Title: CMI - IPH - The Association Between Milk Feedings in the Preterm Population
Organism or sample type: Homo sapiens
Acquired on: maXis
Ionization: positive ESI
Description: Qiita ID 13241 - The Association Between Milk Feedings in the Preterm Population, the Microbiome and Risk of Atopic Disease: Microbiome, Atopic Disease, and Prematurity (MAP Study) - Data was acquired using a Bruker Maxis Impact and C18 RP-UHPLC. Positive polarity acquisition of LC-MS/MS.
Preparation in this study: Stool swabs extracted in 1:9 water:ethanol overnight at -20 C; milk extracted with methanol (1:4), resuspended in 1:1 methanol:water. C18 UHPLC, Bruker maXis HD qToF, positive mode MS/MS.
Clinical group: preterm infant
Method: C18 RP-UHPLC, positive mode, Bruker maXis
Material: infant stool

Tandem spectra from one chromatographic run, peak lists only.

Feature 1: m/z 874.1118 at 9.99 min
[99.0815,14]|[115.0760,12]|[117.0917,25]|[123.0410,12]|[157.1048,18]|[157.1221,15]|[175.1337,24]|[186.1251,26]|[215.1476,13]|[233.1754,15]|[331.2111,13]|[371.2402,10]|[389.2528,31]|[447.2964,54]|[448.2977,13]|[505.3388,46]|[563.3820,41]|[564.3866,11]|[621.4234,50]|[622.4256,11]|[679.4651,40]|[680.4738,14]|[737.5082,31]|[738.5170,13]|[795.5508,28]|[853.5988,19]|[872.6019,119]|[874.1110,999]

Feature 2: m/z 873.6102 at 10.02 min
[115.0759,14]|[117.0922,33]|[157.1035,18]|[157.1223,17]|[175.1343,28]|[186.1240,25]|[233.1761,13]|[313.1994,16]|[331.2130,9]|[389.2533,36]|[447.2943,42]|[448.2976,10]|[505.3387,41]|[506.3393,10]|[561.3672,9]|[563.3806,36]|[564.3850,11]|[621.4224,31]|[622.4286,11]|[679.4662,48]|[680.4722,16]|[737.5096,30]|[738.5135,11]|[795.5506,32]|[796.5536,9]|[853.5945,16]|[854.6016,13]|[873.6087,999]

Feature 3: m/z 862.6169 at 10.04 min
[99.0809,229]|[115.0755,385]|[117.0916,987]|[123.0415,187]|[157.1048,309]|[157.1235,512]|[175.1335,877]|[186.1245,312]|[233.1759,483]|[313.2016,224]|[331.2116,282]|[389.2544,734]|[390.2570,201]|[447.2970,999]|[503.3210,219]|[505.3393,755]|[506.3391,214]|[563.3800,783]|[564.3828,275]|[619.4061,204]|[621.4241,687]|[622.4286,232]|[679.4662,655]|[737.5070,635]|[738.5094,191]|[795.5577,476]|[853.5906,363]|[859.0861,269]

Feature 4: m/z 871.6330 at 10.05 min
[99.0816,545]|[115.0760,354]|[117.0920,998]|[123.0425,250]|[157.1029,324]|[157.1236,351]|[175.1343,915]|[186.1251,425]|[215.1502,207]|[233.1764,499]|[313.2032,308]|[331.2112,331]|[389.2538,898]|[447.2990,990]|[448.3005,245]|[505.3401,956]|[506.3412,254]|[563.3797,999]|[564.3849,350]|[621.4257,837]|[622.4218,365]|[679.4666,859]|[680.4724,350]|[737.5078,813]|[738.5081,236]|[795.5529,509]|[796.5581,347]|[853.5926,450]

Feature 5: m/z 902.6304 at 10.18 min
[99.0807,12]|[115.0766,14]|[117.0917,48]|[123.0425,13]|[137.0580,12]|[157.1027,16]|[157.1239,27]|[175.1346,26]|[186.1254,24]|[215.1465,14]|[233.1763,26]|[244.1663,12]|[389.2543,61]|[447.2972,46]|[505.3380,51]|[506.3401,13]|[563.3783,60]|[564.3814,13]|[621.4247,40]|[622.4292,16]|[679.4677,51]|[680.4669,15]|[737.5106,47]|[738.5192,17]|[795.5504,30]|[796.5529,15]|[853.5904,27]|[902.6292,999]

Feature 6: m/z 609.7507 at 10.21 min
[115.0766,49]|[117.0911,56]|[123.0422,141]|[123.0814,62]|[137.0576,90]|[139.0742,58]|[165.0520,46]|[179.0684,55]|[179.1044,48]|[181.0846,103]|[183.0645,43]|[193.0851,89]|[195.1013,63]|[209.0782,78]|[223.0972,43]|[237.1097,72]|[251.1286,50]|[255.1229,72]|[267.1216,47]|[295.1560,44]|[313.2013,55]|[325.1668,45]|[389.2530,73]|[447.2948,45]|[448.2978,43]|[505.3403,58]|[563.3859,116]|[609.7499,999]

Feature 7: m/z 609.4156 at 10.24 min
[95.0870,51]|[99.0451,60]|[117.0911,57]|[123.0427,107]|[137.0587,56]|[165.0905,44]|[175.1329,42]|[181.0848,49]|[193.0879,42]|[195.0998,49]|[197.0788,43]|[209.0808,58]|[237.1093,79]|[249.0634,42]|[255.1228,45]|[293.1393,44]|[309.1303,47]|[329.1584,48]|[380.2431,42]|[389.2531,53]|[409.2689,61]|[438.2890,47]|[447.2941,117]|[467.3121,39]|[505.3356,93]|[563.3806,68]|[607.2956,47]|[609.4158,999]

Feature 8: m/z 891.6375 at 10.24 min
[99.0819,235]|[108.0863,190]|[115.0767,431]|[117.0918,999]|[157.1032,216]|[157.1235,410]|[175.1338,743]|[186.1243,299]|[233.1756,512]|[291.2198,165]|[313.2027,206]|[331.2116,149]|[389.2538,554]|[447.2979,721]|[448.2972,161]|[505.3406,551]|[563.3795,578]|[621.4218,495]|[622.4239,164]|[677.4482,160]|[679.4647,529]|[680.4725,182]|[737.5074,557]|[738.5148,249]|[795.5500,369]|[796.5550,166]|[853.5952,307]|[888.1126,305]

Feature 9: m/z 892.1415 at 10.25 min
[99.0810,242]|[115.0763,308]|[117.0917,999]|[157.1043,203]|[157.1230,311]|[159.1375,137]|[175.1338,664]|[186.1234,215]|[233.1760,367]|[313.2024,147]|[331.2140,134]|[389.2531,447]|[447.2966,628]|[503.3234,168]|[505.3396,557]|[563.3814,591]|[564.3864,151]|[619.4077,139]|[621.4221,534]|[622.4215,185]|[679.4680,531]|[680.4703,199]|[737.5060,421]|[738.5098,214]|[795.5493,433]|[796.5506,168]|[853.5948,281]|[854.5986,135]

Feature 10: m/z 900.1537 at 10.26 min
[87.0449,232]|[99.0808,362]|[115.0767,324]|[117.0913,999]|[157.1033,303]|[157.1224,307]|[175.1345,824]|[186.1245,503]|[215.1447,169]|[233.1772,424]|[331.2154,304]|[389.2551,646]|[447.2970,779]|[448.3019,180]|[505.3361,755]|[506.3422,299]|[563.3829,777]|[564.3818,230]|[621.4194,723]|[622.4250,262]|[679.4649,784]|[680.4675,306]|[737.5082,688]|[738.5079,314]|[795.5513,673]|[796.5531,261]|[853.5898,476]|[854.5939,269]

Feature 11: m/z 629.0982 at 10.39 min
[117.0930,70]|[123.0426,108]|[137.0575,92]|[139.0745,53]|[165.0527,51]|[179.1065,42]|[181.0844,53]|[183.0635,53]|[195.0976,91]|[197.0786,66]|[209.0782,82]|[237.1087,47]|[239.1293,51]|[255.1207,58]|[313.1617,62]|[317.1756,82]|[325.1651,47]|[329.1576,73]|[380.2480,69]|[389.2525,57]|[409.2722,53]|[438.7922,65]|[447.2964,90]|[505.3398,65]|[563.3812,70]|[621.4266,56]|[627.5355,106]|[629.0966,999]

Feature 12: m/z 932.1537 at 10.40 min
[99.0811,18]|[115.0759,20]|[117.0918,28]|[157.1048,20]|[157.1208,27]|[175.1332,36]|[186.1243,33]|[233.1763,26]|[331.2163,16]|[371.2397,19]|[389.2520,45]|[447.2964,49]|[505.3393,51]|[561.3643,14]|[563.3839,57]|[564.3821,16]|[621.4233,58]|[622.4259,24]|[679.4662,55]|[680.4642,22]|[737.5068,53]|[738.5098,23]|[795.5527,38]|[796.5538,18]|[853.5895,29]|[911.6324,29]|[930.6415,64]|[932.1522,999]

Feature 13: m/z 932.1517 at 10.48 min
[99.0827,19]|[115.0758,16]|[117.0918,35]|[157.1030,20]|[157.1233,31]|[175.1332,48]|[186.1252,43]|[215.1471,14]|[233.1752,21]|[389.2525,43]|[447.2960,76]|[505.3380,55]|[506.3436,19]|[563.3798,63]|[564.3845,16]|[621.4243,55]|[622.4230,20]|[679.4634,63]|[680.4688,24]|[737.5084,41]|[738.5116,19]|[795.5497,41]|[796.5558,17]|[853.5931,37]|[854.6027,20]|[911.6289,18]|[930.6375,17]|[932.1519,999]

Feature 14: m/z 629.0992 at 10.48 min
[117.0911,131]|[123.0425,174]|[123.0808,79]|[137.0581,194]|[175.1329,95]|[181.0844,167]|[195.1000,104]|[197.0796,80]|[209.0804,119]|[251.1284,72]|[253.1045,104]|[255.1209,91]|[295.1526,96]|[313.1633,90]|[317.1763,94]|[329.1614,95]|[389.2519,119]|[409.2709,96]|[438.2943,115]|[447.2961,124]|[505.3335,95]|[563.3779,106]|[621.4178,181]|[625.5039,105]|[626.5123,141]|[627.5076,79]|[627.5384,97]|[629.0999,999]

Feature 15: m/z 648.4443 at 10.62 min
[99.0444,25]|[117.0915,72]|[123.0418,87]|[123.0800,45]|[137.0575,31]|[181.0853,61]|[195.0989,47]|[239.0911,26]|[255.1206,48]|[295.1545,30]|[329.1629,39]|[331.2127,37]|[337.1046,28]|[371.2425,33]|[380.2478,33]|[389.2537,67]|[409.2691,48]|[438.2929,47]|[438.7949,35]|[447.2970,83]|[467.3126,41]|[496.3305,54]|[505.3374,73]|[563.3789,53]|[564.3829,26]|[621.4204,74]|[622.4321,28]|[648.4456,999]

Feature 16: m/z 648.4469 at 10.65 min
[117.0909,35]|[123.0427,56]|[137.0574,43]|[181.0840,33]|[197.0798,25]|[209.0808,23]|[237.1120,23]|[255.1219,34]|[313.2007,26]|[329.1603,56]|[331.2100,27]|[371.2456,26]|[380.2478,36]|[389.2545,65]|[409.2689,50]|[438.2916,56]|[447.2995,97]|[448.2986,25]|[467.3118,37]|[467.8146,24]|[496.3379,23]|[505.3394,55]|[525.3528,23]|[525.8571,26]|[563.3798,73]|[621.4261,54]|[622.4298,28]|[648.4440,999]

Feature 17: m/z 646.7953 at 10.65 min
[117.0914,688]|[123.0423,999]|[123.0814,658]|[137.0583,896]|[157.1231,427]|[175.1342,514]|[181.0854,470]|[183.0641,477]|[195.0989,482]|[209.0800,551]|[211.0944,341]|[233.1758,412]|[255.1219,875]|[329.1595,628]|[341.1547,344]|[351.2262,493]|[380.2502,455]|[389.2549,952]|[409.2707,673]|[438.2894,787]|[438.7901,533]|[447.2948,892]|[467.3119,723]|[496.3340,326]|[505.3414,907]|[563.3755,762]|[621.4216,699]|[622.4259,440]

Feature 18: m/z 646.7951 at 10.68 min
[117.0920,429]|[123.0414,750]|[137.0572,501]|[175.1343,333]|[181.0863,343]|[193.0853,393]|[195.0992,433]|[197.0775,479]|[209.0812,538]|[255.1217,791]|[267.1242,558]|[313.2012,476]|[329.1591,600]|[341.1591,329]|[343.1754,382]|[351.2276,580]|[389.2552,922]|[409.2684,664]|[438.2901,711]|[438.7944,330]|[447.2940,999]|[467.3126,596]|[467.8138,364]|[496.3315,455]|[505.3385,732]|[563.3793,625]|[621.4236,981]|[622.4256,332]

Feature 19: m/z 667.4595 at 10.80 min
[115.0756,30]|[117.0920,52]|[123.0427,90]|[137.0573,53]|[181.0835,37]|[193.0829,29]|[195.0999,34]|[209.0809,30]|[253.1071,30]|[313.1621,35]|[313.1980,28]|[323.1486,28]|[329.1590,34]|[331.2114,29]|[380.2470,51]|[389.2549,67]|[409.2699,82]|[438.2921,32]|[438.7945,47]|[447.2961,84]|[467.3117,61]|[467.8121,28]|[496.3335,42]|[505.3384,62]|[554.3730,27]|[563.3801,44]|[621.4215,78]|[667.4582,999]

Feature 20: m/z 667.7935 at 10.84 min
[117.0923,29]|[123.0423,43]|[137.0585,27]|[157.1037,21]|[175.1352,25]|[195.0999,20]|[209.0791,23]|[233.1767,19]|[237.1123,21]|[255.1232,24]|[313.2002,22]|[331.2165,20]|[351.2268,34]|[380.2485,34]|[389.2538,55]|[409.2688,46]|[409.7676,22]|[438.2940,38]|[447.2975,64]|[448.3009,26]|[467.3122,27]|[496.3342,39]|[505.3379,55]|[525.3561,19]|[554.3747,24]|[563.3799,37]|[621.4218,44]|[667.7941,999]

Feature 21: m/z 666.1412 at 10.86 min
[117.0918,423]|[123.0422,414]|[137.0573,283]|[175.1325,469]|[181.0836,322]|[197.0800,275]|[209.0813,284]|[237.1120,271]|[253.1057,285]|[255.1204,350]|[329.1576,360]|[331.2143,318]|[380.2466,519]|[389.2529,824]|[409.2694,901]|[409.7731,498]|[438.2911,742]|[438.7944,381]|[447.2973,999]|[467.3134,614]|[467.8144,297]|[496.3334,481]|[505.3397,931]|[525.3526,341]|[525.8627,261]|[563.3810,723]|[621.4236,618]|[622.4248,268]

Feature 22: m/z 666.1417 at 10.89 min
[117.0916,425]|[123.0430,579]|[137.0588,338]|[175.1339,345]|[186.1256,345]|[197.0788,549]|[209.0795,354]|[221.1177,336]|[237.1107,347]|[313.2003,454]|[351.2277,367]|[380.2482,456]|[380.7514,437]|[389.2531,937]|[409.2709,602]|[409.7691,371]|[438.2896,915]|[438.7896,528]|[447.2950,951]|[467.3134,728]|[467.8123,522]|[496.3331,770]|[505.3412,780]|[525.3524,395]|[554.3729,389]|[563.3806,618]|[621.4225,999]|[622.4310,342]

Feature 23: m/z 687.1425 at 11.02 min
[117.0924,37]|[123.0423,92]|[137.0585,51]|[175.1359,30]|[181.0836,36]|[193.0857,36]|[195.0994,44]|[197.0793,50]|[223.0966,34]|[251.1282,29]|[255.1200,54]|[267.1221,32]|[329.1621,37]|[351.2289,33]|[371.2441,37]|[385.1801,31]|[389.2538,48]|[409.2663,61]|[438.2892,71]|[447.2963,49]|[467.3106,55]|[496.3294,38]|[505.3391,46]|[563.3829,39]|[621.4295,44]|[679.4689,66]|[685.4413,51]|[687.1401,999]

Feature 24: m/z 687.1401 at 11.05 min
[117.0931,25]|[123.0420,49]|[137.0570,44]|[195.0982,30]|[209.0782,20]|[255.1194,21]|[329.1610,25]|[331.2099,18]|[371.2477,24]|[380.2457,25]|[389.2535,42]|[409.2705,37]|[409.7714,20]|[438.2890,34]|[438.7944,27]|[447.2966,47]|[467.3112,37]|[467.8159,22]|[496.3330,25]|[505.3392,34]|[525.3528,21]|[525.8517,20]|[554.3799,18]|[563.3824,32]|[621.4260,31]|[679.4672,45]|[685.4419,146]|[687.1400,999]

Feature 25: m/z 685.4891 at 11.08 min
[117.0919,468]|[123.0423,747]|[137.0570,266]|[175.1346,330]|[181.0849,444]|[195.0996,348]|[209.0802,296]|[255.1247,342]|[313.2000,280]|[329.1611,354]|[331.2095,330]|[351.2268,295]|[380.2482,653]|[389.2548,676]|[409.2722,609]|[409.7720,372]|[438.2891,539]|[438.7918,324]|[447.2985,999]|[467.3145,610]|[467.8181,400]|[496.3333,646]|[505.3379,740]|[525.3517,420]|[563.3850,489]|[583.3994,256]|[621.4257,453]|[679.4673,449]

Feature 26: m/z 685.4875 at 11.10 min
[117.0914,443]|[123.0417,803]|[137.0578,455]|[157.1025,341]|[181.0854,400]|[197.0784,406]|[209.0801,343]|[255.1230,365]|[313.2009,511]|[351.2285,364]|[380.2487,617]|[389.2546,900]|[409.2693,919]|[409.7692,370]|[438.2902,854]|[438.7936,355]|[447.2978,999]|[467.3119,820]|[467.8154,333]|[496.3328,616]|[496.8347,382]|[505.3396,892]|[525.3568,431]|[554.3766,433]|[563.3844,674]|[621.4261,785]|[679.4657,812]|[680.4694,433]

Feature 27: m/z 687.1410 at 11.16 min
[117.0919,28]|[123.0424,22]|[137.0585,14]|[175.1333,14]|[255.1208,16]|[313.2022,14]|[351.2254,14]|[380.2473,30]|[389.2546,38]|[409.2700,33]|[409.7719,20]|[438.2917,34]|[438.7917,16]|[447.2968,41]|[467.3116,35]|[467.8118,14]|[496.3335,28]|[496.8324,18]|[505.3383,29]|[525.3570,21]|[525.8535,14]|[554.3741,19]|[563.3810,34]|[621.4227,31]|[679.4662,40]|[680.4675,16]|[685.4409,412]|[687.1401,999]

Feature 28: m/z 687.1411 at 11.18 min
[117.0912,19]|[123.0424,24]|[137.0578,17]|[175.1344,22]|[181.0842,14]|[209.0791,17]|[255.1232,17]|[313.2014,17]|[351.2269,21]|[380.2475,34]|[389.2545,23]|[409.2687,36]|[409.7727,15]|[438.2901,34]|[438.7904,21]|[447.2955,44]|[467.3107,37]|[467.8130,19]|[496.3320,35]|[496.8365,17]|[505.3351,27]|[525.3500,14]|[554.3734,18]|[563.3796,28]|[621.4196,31]|[679.4650,42]|[685.4414,202]|[687.1402,999]

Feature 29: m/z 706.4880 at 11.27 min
[117.0912,29]|[123.0423,99]|[137.0575,44]|[181.0844,44]|[195.1003,47]|[197.0774,34]|[209.0783,33]|[211.0971,25]|[237.1131,37]|[253.1064,24]|[255.1219,37]|[329.1591,26]|[365.1385,47]|[380.2481,37]|[389.2532,30]|[409.2682,41]|[438.2933,51]|[447.2924,33]|[467.3115,42]|[496.8341,25]|[505.3405,60]|[525.3579,43]|[563.3804,28]|[621.4253,29]|[679.4650,40]|[680.4702,25]|[686.8076,25]|[706.4877,999]

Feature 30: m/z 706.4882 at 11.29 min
[117.0928,23]|[123.0427,54]|[137.0582,23]|[175.1338,22]|[181.0849,32]|[197.0796,35]|[209.0805,35]|[237.1096,29]|[255.1238,43]|[329.1621,29]|[365.1397,23]|[380.2484,28]|[389.2520,33]|[409.2703,41]|[438.2896,46]|[438.7924,25]|[447.3004,38]|[467.3139,40]|[467.8121,25]|[496.3304,40]|[496.8301,23]|[505.3349,26]|[525.3535,29]|[525.8538,31]|[563.3854,23]|[621.4261,25]|[679.4619,40]|[706.4884,999]
